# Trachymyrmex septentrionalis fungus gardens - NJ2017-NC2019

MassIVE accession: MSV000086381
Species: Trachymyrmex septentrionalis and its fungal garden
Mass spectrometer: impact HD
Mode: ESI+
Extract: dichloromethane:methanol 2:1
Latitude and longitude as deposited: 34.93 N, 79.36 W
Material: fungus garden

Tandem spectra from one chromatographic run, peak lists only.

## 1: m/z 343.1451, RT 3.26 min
#Ion m/z	relative abundance
91.0244	8
93.0408	13
95.0563	5
105.0420	15
121.0756	16
131.0610	28
149.0736	100
150.0764	10
159.0589	5
167.0850	5
193.0827	7
203.0891	5
207.0992	5
208.1069	5
209.0793	5
217.0706	6
224.1021	5
235.1326	36
251.1284	10
281.1409	17
283.1572	5
297.1375	17

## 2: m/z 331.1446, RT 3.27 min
#Ion m/z	relative abundance
173.0393	13
183.0614	10
187.0563	43
195.0617	7
197.0779	7
199.0573	10
207.0988	14
209.0790	10
213.0739	6
223.0950	7
224.1034	16
225.0747	12
225.1111	43
226.1146	7
227.0904	7
238.0841	8
249.1132	9
249.1497	10
267.1247	100
268.1285	14
269.1377	6
313.1329	8

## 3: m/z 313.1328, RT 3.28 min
#Ion m/z	relative abundance
145.0775	21
147.0562	24
155.0643	22
159.0602	19
169.0800	21
171.0597	38
173.0375	21
181.0824	24
183.0604	18
187.0571	43
195.0981	41
207.0987	32
209.1151	29
211.0946	20
221.1164	21
223.0952	22
224.1032	22
225.0743	18
225.1102	51
249.1135	19
249.1499	55
267.1257	100

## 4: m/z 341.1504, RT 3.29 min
#Ion m/z	relative abundance
91.0246	5
93.0041	5
93.0407	13
95.0196	3
95.0563	5
105.0420	18
107.0202	3
107.0586	5
121.0387	3
121.0757	16
131.0610	26
133.0761	4
145.0784	3
147.0573	6
147.0928	3
149.0735	100
150.0760	9
157.0783	4
159.0935	3
167.0851	5
235.1314	3
339.1656	4

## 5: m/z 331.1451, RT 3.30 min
#Ion m/z	relative abundance
107.0578	19
131.0609	20
145.0774	20
147.0565	20
149.0733	16
157.0796	16
159.0595	20
171.0951	18
173.0396	18
183.0616	20
183.0972	18
187.0564	55
197.0762	16
207.0992	20
209.1152	18
224.1024	23
225.0738	19
225.1117	56
227.0911	22
227.1283	19
267.1244	100
269.1394	24

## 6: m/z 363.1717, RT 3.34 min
#Ion m/z	relative abundance
131.0605	41
159.0949	49
161.0379	40
171.0972	67
195.0973	39
197.1137	62
203.0900	38
209.1141	39
211.0941	41
225.1121	39
253.1454	57
255.1598	56
271.1562	53
273.1717	38
281.1414	87
283.1575	68
299.1534	100
301.1680	82
317.1635	61
343.1793	56
361.1917	57
363.1710	69

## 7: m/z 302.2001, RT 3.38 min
#Ion m/z	relative abundance
105.0417	1
107.0583	1
131.0602	1
143.0625	1
145.0776	1
147.0937	1
157.0787	1
159.0954	1
161.0729	1
171.0954	1
186.1101	1
197.1137	1
198.1094	2
199.1174	1
200.1252	7
201.1322	4
239.1637	1
257.1764	1
272.1532	2
287.1745	2
300.1842	14
302.2002	100

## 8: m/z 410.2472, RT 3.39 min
#Ion m/z	relative abundance
95.0555	43
105.0420	57
109.0732	42
119.0591	53
121.0753	51
133.0761	57
135.0923	43
145.0779	63
147.0930	90
149.0735	40
151.0897	47
159.0940	64
171.0941	43
173.1122	100
243.1961	66
251.1123	38
261.2079	48
271.1941	39
289.2036	67
335.1756	43
407.1956	50
408.2048	96

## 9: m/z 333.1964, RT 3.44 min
#Ion m/z	relative abundance
105.0418	51
107.0580	46
119.0598	61
121.0748	49
133.0771	61
143.0629	53
145.0784	100
147.0574	94
147.0939	58
157.0792	49
159.0949	75
171.0968	55
173.1120	49
183.0973	48
185.1127	67
197.1147	47
211.1310	55
241.1796	50
261.1348	70
269.1763	85
315.1855	73
333.1951	51

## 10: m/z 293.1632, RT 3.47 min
#Ion m/z	relative abundance
105.0419	47
107.0214	81
119.0602	57
121.0378	49
121.0749	88
123.0183	37
131.0609	37
143.0623	39
145.0780	58
147.0574	76
147.0938	38
157.0790	41
159.0945	100
171.0963	47
173.0747	49
173.1140	38
175.0914	79
185.1136	50
187.0923	54
227.1266	60
229.1436	68
245.1400	50

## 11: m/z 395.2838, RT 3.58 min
#Ion m/z	relative abundance
81.0391	20
93.0406	25
95.0567	34
103.0216	28
105.0423	22
107.0583	36
109.0734	32
119.0597	34
121.0754	45
123.0911	23
131.0605	20
133.0771	40
135.0927	47
145.0775	49
147.0946	34
149.1090	27
159.0949	35
161.1114	36
173.1125	23
175.0919	20
285.2102	20
395.2834	100

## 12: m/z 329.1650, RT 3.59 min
#Ion m/z	relative abundance
131.0611	44
143.0622	67
145.0776	30
147.0573	38
155.0632	27
157.0786	33
169.0807	39
175.0913	26
181.0813	43
184.1135	31
189.0723	44
195.0982	46
201.0730	89
209.1151	37
211.0945	37
213.0736	33
227.0907	65
237.1491	72
251.1656	35
269.1774	66
283.1574	100
314.1642	61

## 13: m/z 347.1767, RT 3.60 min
#Ion m/z	relative abundance
131.0610	10
143.0620	17
145.0782	15
157.0795	8
159.0588	32
161.0384	30
169.0799	13
171.0601	14
173.0755	10
185.0768	12
187.0924	13
189.0725	16
201.0730	100
202.0764	12
213.0739	21
219.0854	11
227.0906	39
237.1487	19
265.1455	9
283.1569	43
284.1608	8
329.1656	19

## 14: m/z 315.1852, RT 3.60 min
#Ion m/z	relative abundance
129.0445	15
131.0613	11
145.0777	24
147.0574	100
148.0605	11
155.0639	11
157.0787	13
161.0753	28
163.0912	17
169.0801	12
171.0961	11
175.0915	18
183.0968	12
187.0927	13
195.0986	14
209.1144	14
211.0947	16
211.1315	17
213.1101	11
251.1654	17
269.1770	35
315.1849	35

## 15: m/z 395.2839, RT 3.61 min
#Ion m/z	relative abundance
93.0405	27
95.0565	45
105.0413	33
107.0583	36
109.0733	32
119.0591	44
121.0744	55
123.0917	28
131.0610	39
133.0773	55
135.0934	51
145.0778	71
147.0947	64
149.1090	35
157.0798	40
159.0944	50
161.1100	29
173.1127	37
187.1289	33
243.1969	30
393.2167	100
395.2836	75

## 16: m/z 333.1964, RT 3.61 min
#Ion m/z	relative abundance
121.0752	25
133.0769	28
143.0615	22
145.0781	41
147.0577	66
147.0938	28
157.0790	23
159.0953	25
161.0739	22
171.0954	30
173.1116	23
175.0911	33
195.0989	25
201.1460	23
209.1154	22
211.1315	35
247.1536	25
251.1653	44
269.1773	82
314.1651	100
315.1746	29
333.1962	28

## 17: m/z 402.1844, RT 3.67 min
#Ion m/z	relative abundance
133.0404	2
143.0630	3
145.0418	35
146.0455	4
147.0574	11
157.0787	1
171.0603	2
183.0979	2
199.0576	8
211.0579	1
225.1472	3
238.1200	5
239.1264	1
253.1451	24
254.1473	4
281.1414	7
282.1446	2
299.1532	100
300.1558	19
301.1603	3
327.1491	14
328.1513	2

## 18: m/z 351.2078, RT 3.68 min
#Ion m/z	relative abundance
105.0420	52
107.0577	61
119.0597	51
121.0758	60
133.0764	61
145.0788	63
147.0578	86
147.0938	88
149.0739	52
159.0953	71
161.1115	48
171.0960	45
173.1127	61
209.1155	46
211.1309	47
257.1761	45
269.1772	100
287.1886	79
303.1846	45
315.1852	63
333.1959	90
351.2072	73

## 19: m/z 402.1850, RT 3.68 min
#Ion m/z	relative abundance
107.0572	3
119.0596	2
131.0624	3
143.0616	4
145.0415	31
146.0454	4
147.0577	11
157.0797	3
169.0800	4
199.0575	10
225.1476	4
238.1201	6
239.1262	3
253.1450	25
254.1488	4
281.1413	10
283.1569	3
299.1532	100
300.1553	20
301.1608	3
327.1491	13
328.1521	3

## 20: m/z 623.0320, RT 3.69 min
#Ion m/z	relative abundance
269.9239	4
289.9310	6
329.9487	4
331.9447	9
351.9522	7
353.9479	4
393.9640	19
413.9720	13
415.9653	12
455.9824	16
457.9769	6
475.9887	17
477.9861	32
478.9845	5
540.0044	86
541.0089	8
558.0161	27
623.0320	100

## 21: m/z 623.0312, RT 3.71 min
#Ion m/z	relative abundance
289.9313	5
311.9367	4
317.0557	4
329.9487	4
331.9449	8
351.9515	7
353.9458	4
393.9631	19
413.9715	12
415.9669	11
455.9824	17
457.9793	6
475.9893	21
477.9857	33
478.9845	4
540.0040	89
541.0063	9
558.0153	31
623.0317	100

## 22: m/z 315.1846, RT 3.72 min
#Ion m/z	relative abundance
105.0422	48
107.0576	32
121.0755	46
131.0615	33
133.0768	43
145.0778	82
147.0576	64
147.0938	60
149.0735	74
155.0633	36
159.0948	31
161.0751	31
163.0906	100
169.0801	34
175.0921	31
197.1144	59
209.1033	39
211.1309	54
253.1814	64
269.1765	38
271.1923	46
315.1841	33

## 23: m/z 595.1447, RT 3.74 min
#Ion m/z	relative abundance
91.0258	1
96.9993	2
119.0233	5
147.0212	68
148.0246	8
165.0332	4
287.0432	100
288.0469	16
289.0491	2
593.3274	2

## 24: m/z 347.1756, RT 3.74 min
#Ion m/z	relative abundance
121.0751	52
143.0625	55
145.0416	70
145.0780	62
147.0939	56
157.0791	55
159.0950	70
163.0538	62
171.0962	74
173.1112	60
197.1136	53
225.0750	66
231.0847	56
255.1600	59
275.1160	81
281.1404	88
283.1563	100
285.1731	58
301.1684	62
315.1469	81
331.1829	62
345.1617	52

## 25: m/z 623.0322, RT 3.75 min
#Ion m/z	relative abundance
147.0210	7
289.9320	5
317.0550	10
331.9453	10
351.9514	6
393.9631	20
413.9716	13
415.9658	12
455.9832	16
457.9808	4
475.9896	19
477.9863	32
540.0045	89
541.0059	11
558.0153	26
559.0197	4
623.0316	100

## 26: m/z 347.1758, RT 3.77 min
#Ion m/z	relative abundance
109.0740	65
131.0612	60
133.0772	67
145.0422	79
145.0782	100
147.0576	57
147.0940	54
159.0948	71
163.0539	79
171.0957	64
173.1114	69
185.1144	86
197.1151	68
257.1771	58
283.1584	98
285.1721	65
301.1675	69
303.1824	55
315.1450	57
331.1818	73
345.1618	58
347.1767	68

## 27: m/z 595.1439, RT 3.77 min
#Ion m/z	relative abundance
91.0242	1
96.9989	1
119.0229	5
147.0211	64
148.0249	6
165.0340	1
287.0430	100
288.0461	17
289.0517	2
592.3102	2
593.3358	3

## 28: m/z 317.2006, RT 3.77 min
#Ion m/z	relative abundance
117.0433	11
129.0453	10
131.0603	11
133.0770	9
143.0616	10
145.0787	11
147.0579	14
147.0936	10
149.0741	9
155.0620	8
159.0948	8
163.0900	12
171.0595	16
185.1135	8
189.0357	100
190.0391	9
201.0371	17
214.1058	15
215.0535	44
253.1442	12
269.1765	9
315.1836	8

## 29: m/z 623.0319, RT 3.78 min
#Ion m/z	relative abundance
125.9660	4
147.0209	5
287.9347	4
289.9309	4
290.9150	4
317.0556	8
331.9450	9
333.9394	4
351.9516	6
353.9471	4
373.9555	4
393.9636	19
413.9720	11
415.9675	11
455.9829	15
457.9796	6
475.9893	19
477.9847	32
540.0040	85
541.0070	9
558.0153	27
623.0315	100

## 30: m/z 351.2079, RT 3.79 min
#Ion m/z	relative abundance
105.0418	59
107.0575	60
119.0594	59
121.0757	69
131.0610	46
133.0775	67
135.0929	41
143.0617	46
145.0782	73
147.0942	94
157.0796	54
159.0949	100
163.0908	44
171.0975	58
173.1118	73
185.1130	82
199.1300	46
201.1459	45
227.1645	45
269.1767	65
287.1889	74
289.2038	42

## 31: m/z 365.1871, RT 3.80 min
#Ion m/z	relative abundance
107.0574	48
145.0772	50
159.0957	56
169.0796	46
171.0971	49
173.1115	50
175.0554	46
175.0910	47
177.0354	71
189.0723	61
225.1490	49
243.1608	54
245.1000	54
271.1585	47
281.1396	62
283.1567	70
285.1717	67
290.1404	52
299.1530	100
301.1681	51
345.1599	88
363.1703	57

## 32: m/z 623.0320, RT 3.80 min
#Ion m/z	relative abundance
269.9243	4
289.9320	5
291.9277	4
331.9441	10
351.9510	8
393.9631	17
413.9719	12
415.9665	9
455.9822	19
457.9781	6
475.9901	17
477.9857	32
478.9865	4
540.0040	86
541.0059	9
558.0155	28
623.0329	100

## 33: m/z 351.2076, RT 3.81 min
#Ion m/z	relative abundance
93.0406	41
105.0419	48
107.0573	59
109.0738	46
119.0597	67
121.0753	94
133.0766	69
143.0626	41
145.0778	67
147.0938	100
157.0792	59
159.0956	83
161.1115	46
163.0904	46
171.0957	77
173.1123	60
185.1136	79
227.1634	46
241.1808	50
251.1664	41
269.1765	74
287.1889	85

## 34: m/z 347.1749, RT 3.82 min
#Ion m/z	relative abundance
105.0421	51
119.0589	57
133.0397	62
143.0615	49
145.0786	85
147.0936	55
157.0800	66
159.0951	61
161.0381	49
169.0799	68
171.0957	55
173.1115	67
195.0990	50
255.1598	53
259.1175	83
266.1172	76
281.1416	88
283.1558	100
285.1739	53
301.1675	49
327.1495	50
347.1757	97

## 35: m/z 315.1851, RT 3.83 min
#Ion m/z	relative abundance
129.0446	13
131.0609	10
143.0624	13
145.0417	12
145.0780	17
147.0575	19
155.0631	10
157.0429	15
157.0788	11
171.0597	37
181.0815	11
183.0978	12
189.0721	100
195.0986	42
201.0732	17
209.1155	21
213.1111	11
215.0896	14
227.1271	13
251.1652	41
269.1767	36
315.1847	20

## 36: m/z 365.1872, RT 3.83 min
#Ion m/z	relative abundance
105.0418	49
107.0586	57
133.0774	57
145.0770	59
159.0947	51
161.0748	52
163.0535	50
169.0811	48
171.0966	69
173.1126	87
225.1487	50
231.0855	66
253.1453	55
266.1169	51
271.1567	61
273.1715	50
281.1417	100
283.1571	70
285.1720	65
299.1544	97
301.1684	59
327.1493	67

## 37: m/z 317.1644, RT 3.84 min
#Ion m/z	relative abundance
129.0453	12
131.0610	9
143.0622	14
145.0414	11
145.0782	14
147.0575	15
155.0634	8
157.0428	13
171.0600	33
181.0815	10
189.0722	100
190.0752	10
195.0986	25
201.0733	15
209.1160	16
211.1312	8
215.0898	11
227.1276	10
251.1653	21
269.1773	17
315.1853	10
317.1651	14

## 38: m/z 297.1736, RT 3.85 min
#Ion m/z	relative abundance
105.0421	10
129.0459	10
131.0611	21
133.0762	11
143.0623	13
145.0782	100
155.0628	32
157.0780	14
169.0803	20
181.0816	25
183.0961	18
195.0984	62
196.1042	15
197.0768	10
209.1155	29
211.1309	10
236.1406	43
237.1470	27
251.1650	30
253.1432	12
282.1491	28
297.1725	27

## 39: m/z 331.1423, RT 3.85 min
#Ion m/z	relative abundance
105.0417	35
107.0575	40
119.0593	54
121.0752	47
131.0612	41
133.0765	39
143.0618	45
145.0786	70
147.0572	100
147.0941	48
157.0798	52
159.0944	47
169.0800	41
171.0959	61
185.1132	53
197.1147	36
199.1293	37
201.1462	44
211.1303	36
269.1760	55
287.1875	83
315.1836	43

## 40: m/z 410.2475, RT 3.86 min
#Ion m/z	relative abundance
95.0562	37
105.0414	31
107.0572	40
119.0598	28
121.0759	35
131.0615	27
133.0771	44
135.0927	58
145.0772	47
147.0935	72
149.1097	48
159.0958	46
161.1108	51
173.1126	56
241.1816	37
243.1966	86
259.1904	26
261.2068	47
269.1760	53
287.1887	100
289.2015	26
373.1922	44

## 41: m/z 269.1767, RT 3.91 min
#Ion m/z	relative abundance
105.0424	21
119.0592	100
129.0444	32
131.0617	29
143.0620	53
145.0789	45
147.0572	44
155.0639	38
156.0712	26
157.0792	39
159.0952	37
166.0565	20
169.0810	46
171.0591	21
171.0965	57
183.0995	26
187.0914	38
195.0982	19
197.1142	24
199.0932	30
211.1323	26
253.1828	19

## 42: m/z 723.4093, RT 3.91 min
#Ion m/z	relative abundance
269.1745	2
287.1873	5
305.2019	3
315.1833	3
317.2014	3
333.1977	2
355.1791	4
357.1583	3
369.1596	6
371.1754	15
372.1816	4
373.1909	100
374.1945	19
375.2061	67
376.2096	11
377.1885	5
377.2216	8
387.1722	3
389.1864	15
390.1914	3
391.2025	12
392.2053	3

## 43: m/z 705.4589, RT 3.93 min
#Ion m/z	relative abundance
145.0783	8
159.0950	9
173.1122	14
193.1036	8
253.1814	29
271.1929	100
272.1961	23
273.2065	7
281.1776	10
289.2043	78
290.2077	16
291.2184	13
299.1895	92
300.1922	21
317.2007	63
318.2039	15
335.2121	28
337.1685	8
355.1792	28
371.1739	7
373.1915	16
375.2064	26

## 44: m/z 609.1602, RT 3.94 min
#Ion m/z	relative abundance
96.9989	2
119.0231	4
147.0210	58
148.0243	6
165.0337	3
277.1674	3
301.0597	100
302.0633	18
303.0661	3
313.1697	3

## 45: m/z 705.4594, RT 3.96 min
#Ion m/z	relative abundance
173.1122	8
253.1818	16
271.1926	45
272.1956	9
285.1739	10
289.2047	39
299.1897	46
300.1922	10
313.1706	7
317.2007	26
331.1799	13
335.2120	12
337.1677	18
353.1643	26
355.1795	61
356.1848	15
371.1751	18
373.1908	60
374.1945	13
375.2066	100
376.2113	20
377.2176	9

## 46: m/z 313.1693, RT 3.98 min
#Ion m/z	relative abundance
129.0448	9
131.0611	13
143.0623	8
145.0415	14
145.0779	7
157.0792	12
159.0589	100
160.0624	10
169.0803	12
183.0974	8
185.0770	63
186.0809	7
195.0982	24
197.0778	14
209.1150	8
211.0947	24
213.1097	7
251.1651	21
252.1372	14
267.1613	9
269.1768	21
313.1690	30

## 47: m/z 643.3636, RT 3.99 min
#Ion m/z	relative abundance
145.0411	1
159.0592	3
185.0768	19
186.0811	2
197.0787	1
203.0890	9
204.0929	1
207.1568	1
211.0962	1
267.1615	7
268.1650	1
269.1772	2
277.1668	1
285.1371	4
285.1731	2
313.1696	100
314.1729	22
315.1801	4
329.1632	1
331.1811	77
332.1842	17
333.1884	2

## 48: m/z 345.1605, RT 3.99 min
#Ion m/z	relative abundance
143.0616	9
155.0647	10
157.0795	20
159.0589	8
161.0379	12
177.0349	16
203.0880	17
217.0694	100
218.0731	11
229.0704	14
243.0878	18
253.1446	15
255.1580	9
265.1461	8
269.1775	9
281.1414	9
283.1576	16
299.1523	12
301.1680	9
329.1654	11
331.1816	10
345.1615	10

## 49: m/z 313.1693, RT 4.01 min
#Ion m/z	relative abundance
129.0448	6
131.0609	13
143.0622	8
145.0416	12
145.0781	6
147.0579	12
157.0790	11
159.0588	100
160.0630	11
169.0801	8
171.0963	6
183.0976	7
185.0769	50
186.0799	6
195.0976	10
197.0782	12
211.0949	24
251.1656	12
252.1369	15
267.1611	9
269.1775	9
313.1697	31

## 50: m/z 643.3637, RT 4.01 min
#Ion m/z	relative abundance
159.0580	3
171.0974	2
185.0770	24
186.0790	4
197.0778	2
203.0889	9
207.1569	3
211.0956	2
267.1617	8
268.1641	3
285.1360	3
285.1709	3
289.1697	2
313.1696	100
314.1729	22
315.1808	7
317.2013	3
329.1649	3
331.1808	55
332.1847	11
333.1933	4
641.3655	2

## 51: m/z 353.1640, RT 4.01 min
#Ion m/z	relative abundance
105.0418	54
107.0585	45
119.0601	33
121.0748	53
133.0773	32
143.0627	43
145.0781	68
147.0947	60
149.0729	60
157.0790	52
159.0955	54
161.1109	46
171.0952	34
173.1125	51
197.1145	36
199.1310	71
201.1445	51
241.1780	32
269.1769	72
271.1922	48
287.1882	67
353.1646	100

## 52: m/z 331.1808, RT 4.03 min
#Ion m/z	relative abundance
109.0735	18
131.0612	10
145.0414	20
145.0775	16
147.0577	60
157.0794	12
159.0584	33
161.0747	18
165.0699	12
171.0602	23
171.0967	10
185.0772	10
203.0890	100
204.0932	13
215.0903	15
227.1279	11
267.1598	13
269.1765	14
287.1882	14
313.1695	14
315.1846	36
331.1817	27

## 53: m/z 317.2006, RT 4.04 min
#Ion m/z	relative abundance
131.0606	3
145.0418	5
157.0429	9
159.0587	4
171.0598	11
173.0394	3
187.0562	100
188.0598	12
197.0778	2
199.0574	16
200.0604	2
201.0723	2
203.0889	2
209.1143	3
213.0740	24
214.0774	3
225.1118	2
227.1270	4
251.1292	2
269.1404	4
315.1482	4
317.2005	2

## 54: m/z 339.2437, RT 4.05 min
#Ion m/z	relative abundance
95.0554	32
107.0585	25
109.0733	33
119.0587	31
121.0753	49
133.0766	76
135.0933	37
145.0781	33
147.0940	100
149.1089	50
159.0948	38
161.1110	46
163.1279	25
173.1111	22
175.1282	39
177.1433	24
189.1449	57
193.1040	47
229.1797	25
235.1529	31
257.2126	21
275.2239	41

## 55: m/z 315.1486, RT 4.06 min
#Ion m/z	relative abundance
117.0434	2
145.0418	5
149.0736	2
157.0428	9
159.0586	5
171.0600	9
173.0392	3
185.0771	2
187.0563	100
188.0596	11
189.0694	2
197.0782	2
199.0573	16
200.0607	2
201.0721	2
209.1155	2
213.0741	25
214.0774	3
227.1273	4
251.1288	2
269.1404	4
315.1490	5

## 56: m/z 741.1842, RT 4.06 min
#Ion m/z	relative abundance
91.0241	1
119.0231	5
147.0212	100
148.0245	10
165.0336	5
287.0432	27
288.0470	5
378.2560	2
455.1277	1

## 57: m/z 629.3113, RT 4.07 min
#Ion m/z	relative abundance
187.0563	46
188.0589	6
199.0575	3
213.0744	2
227.1264	2
269.1404	10
270.1452	2
271.1565	4
299.1511	1
313.1701	1
315.1490	100
316.1522	20
317.1592	4
317.2008	18
318.2039	4

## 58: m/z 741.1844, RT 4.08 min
#Ion m/z	relative abundance
91.0245	1
119.0231	5
147.0213	100
148.0247	10
165.0337	4
287.0432	27
288.0467	4

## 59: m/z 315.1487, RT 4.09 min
#Ion m/z	relative abundance
109.0739	5
145.0415	6
149.0735	7
157.0429	10
159.0590	5
171.0601	10
173.0394	4
187.0565	100
188.0600	10
189.0715	5
197.1143	3
199.0571	17
201.0725	3
213.0743	25
214.0785	3
227.1273	5
253.1815	3
269.1408	5
271.1563	5
271.1917	4
300.0519	5
315.1493	7

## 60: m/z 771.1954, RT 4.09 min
#Ion m/z	relative abundance
117.0076	1
145.0053	13
146.0090	1
147.0211	23
148.0250	3
149.0370	1
177.0348	100
178.0384	10
179.0402	1
195.0473	1
287.0431	27
288.0465	4
317.0558	1
321.0854	1
485.1403	2

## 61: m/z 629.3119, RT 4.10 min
#Ion m/z	relative abundance
133.0766	19
135.0553	16
187.0564	27
231.0837	16
267.1607	16
271.1559	32
277.1311	17
279.0815	43
301.0644	40
302.0667	17
313.1677	38
315.1483	77
316.1512	17
317.1589	19
317.2032	100
318.2040	22
331.1415	20
349.1893	32
351.2052	45
352.2053	18
353.2226	17
627.3181	21

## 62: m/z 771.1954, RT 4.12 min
#Ion m/z	relative abundance
117.0066	2
119.0235	2
145.0057	15
146.0107	1
147.0213	27
148.0244	3
149.0375	2
177.0346	100
178.0383	12
179.0405	1
287.0434	28
288.0471	4
317.0552	2
485.1423	2

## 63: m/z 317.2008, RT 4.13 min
#Ion m/z	relative abundance
109.0737	8
121.0757	7
131.0612	9
133.0768	11
145.0782	8
147.0578	42
147.0940	11
149.0737	13
159.0959	8
161.0745	8
163.0912	8
171.0960	9
187.0560	31
197.1163	7
213.0742	9
269.1765	8
272.0544	14
299.0429	22
300.0516	100
301.0547	17
315.0766	34
317.2000	9
